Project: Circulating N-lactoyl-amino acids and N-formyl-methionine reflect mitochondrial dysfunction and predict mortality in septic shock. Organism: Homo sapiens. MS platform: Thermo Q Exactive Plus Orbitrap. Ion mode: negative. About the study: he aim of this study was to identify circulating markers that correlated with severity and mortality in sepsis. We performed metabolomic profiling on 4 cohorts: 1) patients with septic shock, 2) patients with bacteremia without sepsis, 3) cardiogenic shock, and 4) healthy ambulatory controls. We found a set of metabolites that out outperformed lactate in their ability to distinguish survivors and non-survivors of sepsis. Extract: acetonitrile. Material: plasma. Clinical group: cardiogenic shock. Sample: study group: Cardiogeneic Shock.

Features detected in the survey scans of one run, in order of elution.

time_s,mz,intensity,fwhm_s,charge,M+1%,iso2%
113,133.051,6.5e4,11,-,-,-
113,78.986,5.2e4,10,-,-,-
113,179.995,5.1e4,17,-,-,-
113,135.895,4.9e4,13,-,-,-
113,263.150,3.8e4,17,-,-,-
114,367.037,1.4e5,11,-,-,-
114,213.017,5.2e4,12,-,-,-
114,94.995,4.7e4,13,-,-,-
116,222.992,4.0e5,14,-,-,-
116,188.072,2.7e5,19,1,14,-
116,205.044,1.5e5,14,-,-,-
116,113.097,1.3e5,17,-,-,-
116,183.066,1.1e5,18,-,-,-
116,487.328,9.7e4,28,-,-,-
116,199.018,6.0e4,11,-,-,-
116,180.061,4.0e4,18,-,-,-
116,311.141,3.1e4,6,-,-,-
116,181.995,3.1e4,10,-,-,-
117,145.087,3.3e5,23,1,8,-
117,168.981,1.8e5,13,-,-,-
117,160.040,8.1e4,16,-,-,-
117,252.070,8.0e4,16,-,-,-
117,175.025,7.8e4,10,-,-,-
117,538.352,4.8e4,13,-,-,-
117,369.034,4.6e4,8,-,-,-
117,116.072,3.5e4,18,-,-,-
117,167.071,3.4e4,20,-,-,-
117,175.985,3.2e4,11,-,-,-
118,197.118,5.3e4,18,-,-,-
118,271.094,4.9e4,12,-,-,-
119,87.045,5.4e5,20,1,6,-
119,200.129,3.2e5,27,1,13,-
119,197.043,1.3e5,14,-,-,-
119,171.057,6.4e4,20,-,-,-
119,136.991,5.0e4,13,-,-,-
119,155.033,4.3e4,11,-,-,-
119,223.996,3.5e4,10,-,-,-
119,345.156,3.3e4,12,-,-,-
120,179.035,3.6e5,18,1,11,-
120,242.176,3.5e5,19,1,14,-
120,285.182,1.6e5,13,-,-,-
120,451.307,1.3e5,25,-,-,-
120,147.045,1.1e5,19,-,-,-
120,227.129,9.3e4,13,-,-,-
120,225.161,7.6e4,11,-,-,-
120,610.373,6.7e4,14,1,32,-
120,239.093,6.7e4,17,-,-,-
120,94.038,5.7e4,22,-,-,-
120,558.333,4.9e4,31,-,-,-
120,405.211,4.5e4,20,-,-,-
120,341.208,4.4e4,8,-,-,-
120,163.051,4.4e4,13,-,-,-
120,104.026,3.4e4,42,-,-,-
120,197.093,3.3e4,16,-,-,-
122,134.895,4.2e5,14,-,-,-
122,125.036,1.6e5,14,-,-,-
122,136.892,1.4e5,14,-,-,-
122,190.051,1.4e5,27,-,-,-
122,198.041,6.9e4,14,-,-,-
122,391.177,5.9e4,24,-,-,-
122,582.340,4.3e4,29,-,-,-
123,102.020,8.0e4,14,-,-,-
123,412.985,7.3e4,8,-,-,-
123,410.987,7.3e4,7,-,-,-
124,165.894,4.6e4,16,-,-,-
125,127.040,1.4e5,19,-,-,-
125,434.292,5.1e4,20,-,-,-
125,163.897,4.6e4,18,-,-,-
125,307.085,4.3e4,6,-,-,-
125,167.852,3.7e4,13,-,-,-
126,391.286,3.4e5,24,1,29,-
126,337.005,3.2e5,12,1,12,88
126,529.181,2.5e5,14,1,34,90
126,561.207,1.7e5,11,1,27,93
126,117.019,1.3e5,45,-,-,-
126,437.134,1.2e5,16,1,32,101
126,331.130,1.2e5,29,1,19,-
126,226.961,8.0e4,11,-,-,-
126,389.270,7.1e4,26,-,-,-
126,210.104,6.6e4,17,-,-,-
126,270.928,5.8e4,8,-,-,-
126,578.018,4.8e4,7,-,-,-
126,198.799,4.5e4,8,-,-,-
126,452.310,4.1e4,22,-,-,-
126,218.896,4.1e4,6,-,-,-
126,317.099,4.0e4,12,-,-,-
126,268.931,3.7e4,8,-,-,-
126,222.026,3.6e4,17,-,-,-
126,857.519,3.6e4,11,-,-,-
126,305.087,3.4e4,6,-,-,-
126,223.171,3.4e4,18,-,-,-
126,303.681,3.3e4,11,-,-,-
126,608.010,3.3e4,8,-,-,-
126,561.976,3.2e4,10,-,-,-
128,115.004,3.2e5,12,-,-,-
128,182.825,2.8e5,11,-,-,-
128,189.004,1.9e5,12,-,-,-
128,184.823,1.7e5,10,-,-,-
128,180.827,1.6e5,10,-,-,-
128,181.842,9.9e4,14,-,-,-
